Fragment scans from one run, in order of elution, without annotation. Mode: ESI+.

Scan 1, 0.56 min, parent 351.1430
| Mass | RA |
| :-: | :-: |
| 351.143 | 100 |
| 319.119 | 4 |
| 305.139 | 4 |
| 300.920 | 16 |
| 291.157 | 4 |
| 274.252 | 4 |
| 272.741 | 4 |
| 250.941 | 14 |
| 221.011 | 4 |
| 220.932 | 4 |
| 175.963 | 4 |
| 162.861 | 4 |
| 152.026 | 4 |
| 131.891 | 4 |
| 90.976 | 41 |
| 86.092 | 4 |

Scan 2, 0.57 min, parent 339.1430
| Mass | RA |
| :-: | :-: |
| 339.144 | 100 |
| 271.129 | 7 |
| 271.095 | 6 |
| 242.741 | 7 |
| 236.194 | 6 |
| 207.101 | 6 |
| 203.029 | 7 |
| 194.117 | 10 |
| 192.019 | 6 |
| 164.843 | 9 |
| 158.092 | 6 |
| 128.011 | 6 |
| 119.886 | 6 |
| 76.930 | 5 |
| 55.075 | 5 |

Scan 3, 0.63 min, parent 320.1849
| Mass | RA |
| :-: | :-: |
| 320.187 | 100 |
| 302.178 | 1 |
| 302.145 | 1 |
| 288.127 | 1 |
| 246.150 | 1 |

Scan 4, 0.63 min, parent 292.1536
| Mass | RA |
| :-: | :-: |
| 292.156 | 100 |
| 275.141 | 1 |
| 274.143 | 2 |
| 274.109 | 1 |
| 260.125 | 1 |
| 260.091 | 1 |
| 128.158 | 1 |

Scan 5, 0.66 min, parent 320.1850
| Mass | RA |
| :-: | :-: |
| 320.186 | 100 |
| 303.098 | 1 |
| 302.178 | 1 |
| 302.101 | 1 |
| 157.973 | 1 |
| 134.151 | 1 |
| 127.066 | 1 |
| 107.111 | 1 |
| 89.126 | 1 |
| 64.990 | 1 |
| 59.011 | 1 |

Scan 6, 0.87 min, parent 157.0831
| Mass | RA |
| :-: | :-: |
| 157.083 | 100 |
| 152.020 | 1 |
| 151.960 | 3 |
| 144.965 | 4 |
| 142.077 | 5 |
| 139.074 | 1 |
| 139.038 | 2 |
| 133.974 | 3 |
| 133.950 | 2 |
| 129.068 | 2 |
| 126.954 | 1 |
| 115.963 | 1 |
| 106.961 | 1 |
| 69.028 | 1 |
| 58.889 | 1 |

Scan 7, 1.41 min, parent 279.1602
| Mass | RA |
| :-: | :-: |
| 279.161 | 32 |
| 246.990 | 20 |
| 233.117 | 36 |
| 221.995 | 12 |
| 219.102 | 30 |
| 219.060 | 25 |
| 205.121 | 14 |
| 204.863 | 13 |
| 191.106 | 13 |
| 172.150 | 13 |
| 149.023 | 100 |
| 127.125 | 17 |
| 53.986 | 11 |
| 53.010 | 11 |
| 52.912 | 12 |

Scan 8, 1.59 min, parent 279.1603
| Mass | RA |
| :-: | :-: |
| 274.130 | 14 |
| 220.041 | 12 |
| 219.138 | 12 |
| 219.101 | 15 |
| 195.988 | 13 |
| 191.106 | 18 |
| 182.156 | 13 |
| 166.088 | 12 |
| 156.040 | 11 |
| 151.848 | 13 |
| 149.022 | 100 |
| 136.043 | 13 |
| 127.168 | 12 |
| 102.985 | 13 |

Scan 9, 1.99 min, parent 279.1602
| Mass | RA |
| :-: | :-: |
| 261.147 | 19 |
| 255.197 | 18 |
| 233.116 | 26 |
| 231.292 | 18 |
| 230.183 | 18 |
| 219.101 | 29 |
| 187.111 | 19 |
| 149.023 | 100 |
| 125.087 | 17 |
| 117.860 | 17 |
| 97.938 | 18 |
| 73.973 | 17 |
| 69.051 | 15 |

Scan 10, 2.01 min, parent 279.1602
| Mass | RA |
| :-: | :-: |
| 255.916 | 21 |
| 233.152 | 23 |
| 233.117 | 29 |
| 219.136 | 24 |
| 219.102 | 22 |
| 215.142 | 20 |
| 198.992 | 24 |
| 197.096 | 24 |
| 191.106 | 32 |
| 183.931 | 20 |
| 177.091 | 21 |
| 158.908 | 21 |
| 149.023 | 100 |
| 142.854 | 20 |
| 111.989 | 18 |
| 69.026 | 18 |
| 65.886 | 19 |

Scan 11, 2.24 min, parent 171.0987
| Mass | RA |
| :-: | :-: |
| 171.099 | 100 |
| 156.094 | 2 |
| 147.945 | 3 |
| 143.085 | 4 |
| 94.992 | 2 |
| 89.098 | 2 |
| 89.071 | 4 |
| 68.897 | 2 |
| 61.924 | 2 |
| 53.079 | 2 |
| 53.051 | 2 |

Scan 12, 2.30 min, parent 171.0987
| Mass | RA |
| :-: | :-: |
| 171.098 | 100 |
| 147.944 | 4 |
| 147.048 | 2 |
| 143.966 | 2 |
| 143.085 | 4 |
| 97.880 | 2 |
| 89.071 | 4 |
| 77.918 | 2 |
| 77.907 | 2 |

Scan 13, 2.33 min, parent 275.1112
| Mass | RA |
| :-: | :-: |
| 275.108 | 100 |
| 252.984 | 3 |
| 215.106 | 5 |
| 211.114 | 3 |
| 197.094 | 3 |
| 196.013 | 3 |
| 191.102 | 3 |
| 117.883 | 3 |
| 104.068 | 3 |
| 103.956 | 3 |
| 92.959 | 3 |
| 85.112 | 3 |
| 84.925 | 3 |
| 83.982 | 3 |
| 70.882 | 3 |
| 60.984 | 2 |
| 60.052 | 3 |
| 59.916 | 2 |

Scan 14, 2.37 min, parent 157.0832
| Mass | RA |
| :-: | :-: |
| 157.083 | 100 |
| 151.961 | 2 |
| 144.966 | 4 |
| 142.077 | 3 |
| 133.974 | 3 |
| 133.950 | 3 |
| 129.070 | 2 |
| 126.955 | 3 |
| 125.023 | 1 |
| 123.965 | 1 |
| 115.964 | 2 |
| 115.908 | 1 |

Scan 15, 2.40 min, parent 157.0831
| Mass | RA |
| :-: | :-: |
| 157.083 | 100 |
| 151.960 | 2 |
| 144.966 | 4 |
| 142.078 | 3 |
| 134.113 | 1 |
| 133.974 | 3 |
| 133.950 | 2 |
| 129.070 | 2 |
| 126.955 | 3 |
| 115.964 | 2 |
| 102.043 | 1 |
| 74.896 | 1 |
| 72.014 | 1 |
| 65.032 | 1 |

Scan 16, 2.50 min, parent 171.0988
| Mass | RA |
| :-: | :-: |
| 171.098 | 100 |
| 166.123 | 2 |
| 161.072 | 2 |
| 156.092 | 2 |
| 153.053 | 3 |
| 147.944 | 2 |
| 143.084 | 4 |
| 126.898 | 2 |
| 112.095 | 1 |
| 111.044 | 1 |
| 91.038 | 2 |
| 89.070 | 5 |
| 66.944 | 1 |
| 55.911 | 2 |
| 55.908 | 1 |
| 51.068 | 1 |

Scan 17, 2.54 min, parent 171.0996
| Mass | RA |
| :-: | :-: |
| 171.099 | 100 |
| 156.092 | 5 |
| 153.053 | 2 |
| 145.008 | 2 |
| 143.084 | 4 |
| 126.041 | 1 |
| 114.907 | 2 |
| 111.043 | 2 |
| 104.947 | 2 |
| 89.070 | 5 |
| 61.003 | 1 |
| 60.041 | 2 |

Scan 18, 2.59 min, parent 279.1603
| Mass | RA |
| :-: | :-: |
| 262.106 | 25 |
| 251.106 | 24 |
| 242.734 | 22 |
| 237.042 | 26 |
| 234.112 | 39 |
| 233.116 | 42 |
| 228.221 | 20 |
| 223.111 | 25 |
| 219.137 | 26 |
| 215.108 | 20 |
| 193.154 | 21 |
| 191.107 | 26 |
| 163.111 | 34 |
| 149.023 | 100 |
| 133.824 | 19 |
| 132.828 | 23 |
| 105.934 | 21 |
| 105.002 | 20 |
| 95.926 | 23 |
| 83.868 | 20 |
| 53.930 | 18 |

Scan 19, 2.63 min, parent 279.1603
| Mass | RA |
| :-: | :-: |
| 262.107 | 38 |
| 261.111 | 41 |
| 261.086 | 36 |
| 233.131 | 28 |
| 224.261 | 24 |
| 220.095 | 36 |
| 191.106 | 35 |
| 149.023 | 100 |
| 139.857 | 36 |
| 133.968 | 22 |
| 126.144 | 19 |
| 90.951 | 20 |
| 76.938 | 19 |
| 76.902 | 21 |
| 75.874 | 19 |
| 70.984 | 19 |
| 54.977 | 17 |

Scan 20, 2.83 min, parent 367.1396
| Mass | RA |
| :-: | :-: |
| 350.088 | 31 |
| 349.136 | 100 |
| 335.124 | 42 |
| 321.145 | 55 |
| 321.109 | 22 |
| 303.122 | 22 |
| 303.089 | 22 |
| 293.113 | 39 |
| 289.116 | 20 |
| 285.074 | 22 |
| 257.117 | 24 |
| 221.769 | 18 |
| 215.256 | 17 |
| 169.042 | 22 |
| 101.934 | 18 |
| 58.980 | 23 |
| 57.911 | 15 |
| 54.899 | 16 |

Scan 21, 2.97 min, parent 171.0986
| Mass | RA |
| :-: | :-: |
| 171.098 | 100 |
| 156.092 | 5 |
| 147.943 | 2 |
| 143.084 | 5 |
| 109.040 | 1 |
| 89.070 | 4 |

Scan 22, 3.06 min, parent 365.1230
| Mass | RA |
| :-: | :-: |
| 365.126 | 100 |
| 347.160 | 17 |
| 347.120 | 35 |
| 333.141 | 9 |
| 333.108 | 17 |
| 319.125 | 17 |
| 305.144 | 10 |
| 305.113 | 13 |
| 302.102 | 7 |
| 301.142 | 6 |
| 301.107 | 14 |
| 291.132 | 7 |
| 287.130 | 7 |
| 273.112 | 12 |
| 267.285 | 6 |
| 266.052 | 7 |
| 241.122 | 6 |
| 231.100 | 7 |
| 229.084 | 6 |
| 215.106 | 12 |
| 213.090 | 7 |
| 179.948 | 7 |

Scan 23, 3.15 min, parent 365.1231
| Mass | RA |
| :-: | :-: |
| 365.123 | 100 |
| 351.694 | 6 |
| 347.160 | 26 |
| 347.119 | 32 |
| 333.145 | 20 |
| 333.105 | 18 |
| 331.959 | 6 |
| 319.125 | 25 |
| 318.047 | 7 |
| 305.151 | 8 |
| 305.109 | 11 |
| 303.125 | 12 |
| 301.107 | 8 |
| 284.741 | 7 |
| 273.112 | 12 |
| 255.100 | 8 |
| 244.286 | 7 |
| 243.103 | 7 |
| 231.101 | 11 |
| 229.086 | 11 |
| 128.917 | 7 |
| 68.948 | 7 |

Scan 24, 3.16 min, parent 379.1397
| Mass | RA |
| :-: | :-: |
| 379.145 | 100 |
| 361.133 | 29 |
| 347.124 | 23 |
| 334.128 | 6 |
| 333.141 | 17 |
| 333.101 | 6 |
| 319.125 | 9 |
| 315.085 | 8 |
| 288.123 | 7 |
| 273.111 | 7 |
| 253.883 | 6 |
| 243.099 | 6 |
| 233.080 | 5 |
| 199.043 | 6 |
| 143.185 | 5 |
| 102.990 | 6 |
| 69.891 | 5 |
| 64.050 | 5 |
| 55.032 | 4 |

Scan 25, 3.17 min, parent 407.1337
| Mass | RA |
| :-: | :-: |
| 407.133 | 100 |
| 390.112 | 6 |
| 389.172 | 10 |
| 389.127 | 24 |
| 375.115 | 8 |
| 371.116 | 8 |
| 362.157 | 5 |
| 361.136 | 13 |
| 347.117 | 11 |
| 345.132 | 8 |
| 343.117 | 11 |
| 326.950 | 5 |
| 315.122 | 7 |
| 315.092 | 5 |
| 301.107 | 8 |
| 297.111 | 6 |
| 283.094 | 6 |
| 184.936 | 7 |
| 152.095 | 5 |
| 111.053 | 5 |
| 106.915 | 5 |
| 62.076 | 5 |

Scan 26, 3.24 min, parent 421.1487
| Mass | RA |
| :-: | :-: |
| 421.152 | 100 |
| 403.146 | 24 |
| 389.135 | 13 |
| 377.130 | 6 |
| 375.156 | 15 |
| 375.115 | 7 |
| 369.668 | 5 |
| 357.137 | 7 |
| 343.126 | 9 |
| 311.128 | 6 |
| 283.135 | 5 |
| 210.098 | 7 |
| 159.132 | 4 |
| 151.056 | 6 |
| 131.827 | 5 |
| 122.061 | 4 |
| 57.967 | 4 |
| 54.950 | 4 |

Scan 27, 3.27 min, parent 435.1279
| Mass | RA |
| :-: | :-: |
| 417.164 | 100 |
| 417.124 | 94 |
| 403.693 | 34 |
| 403.114 | 55 |
| 371.119 | 51 |
| 286.114 | 28 |
| 281.266 | 31 |
| 276.327 | 32 |
| 275.769 | 32 |
| 262.737 | 31 |
| 163.909 | 28 |
| 136.902 | 28 |
| 78.078 | 33 |
| 62.906 | 26 |
| 58.061 | 25 |

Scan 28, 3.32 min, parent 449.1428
| Mass | RA |
| :-: | :-: |
| 449.142 | 100 |
| 438.677 | 6 |
| 431.139 | 20 |
| 421.164 | 6 |
| 417.767 | 6 |
| 399.112 | 7 |
| 375.112 | 7 |
| 264.281 | 6 |
| 259.173 | 6 |
| 176.121 | 5 |
| 91.078 | 6 |
| 90.015 | 6 |
| 86.997 | 6 |
| 83.048 | 6 |

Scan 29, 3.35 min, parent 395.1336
| Mass | RA |
| :-: | :-: |
| 395.129 | 100 |
| 377.172 | 11 |
| 377.131 | 28 |
| 363.116 | 22 |
| 349.135 | 24 |
| 335.121 | 15 |
| 333.141 | 15 |
| 331.122 | 16 |
| 330.223 | 7 |
| 321.143 | 8 |
| 321.104 | 7 |
| 317.106 | 7 |
| 313.112 | 8 |
| 303.123 | 7 |
| 299.124 | 10 |
| 245.116 | 7 |
| 214.779 | 7 |
| 178.034 | 7 |
| 164.070 | 7 |
| 76.919 | 5 |
| 68.060 | 6 |
| 56.979 | 7 |

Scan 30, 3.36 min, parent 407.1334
| Mass | RA |
| :-: | :-: |
| 407.130 | 100 |
| 389.172 | 11 |
| 389.128 | 20 |
| 375.157 | 9 |
| 375.119 | 11 |
| 371.158 | 5 |
| 363.107 | 5 |
| 361.136 | 10 |
| 347.122 | 13 |
| 345.097 | 6 |
| 344.758 | 4 |
| 343.121 | 8 |
| 333.146 | 8 |
| 329.108 | 5 |
| 301.112 | 5 |
| 271.884 | 7 |
| 271.134 | 4 |
| 188.869 | 5 |
| 162.874 | 4 |
| 76.051 | 5 |
| 67.013 | 4 |
| 52.055 | 4 |

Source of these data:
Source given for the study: environmental samples
Mass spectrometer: Q Exactive
Study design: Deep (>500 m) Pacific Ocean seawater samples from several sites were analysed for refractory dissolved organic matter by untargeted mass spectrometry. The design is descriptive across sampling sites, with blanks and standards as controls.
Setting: Eastern Tropical North Pacific, deep water (>500 m)
Material: deep seawater dissolved organic matter
Data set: Refractory Dissolved Organic Matter Project - Lab
Repository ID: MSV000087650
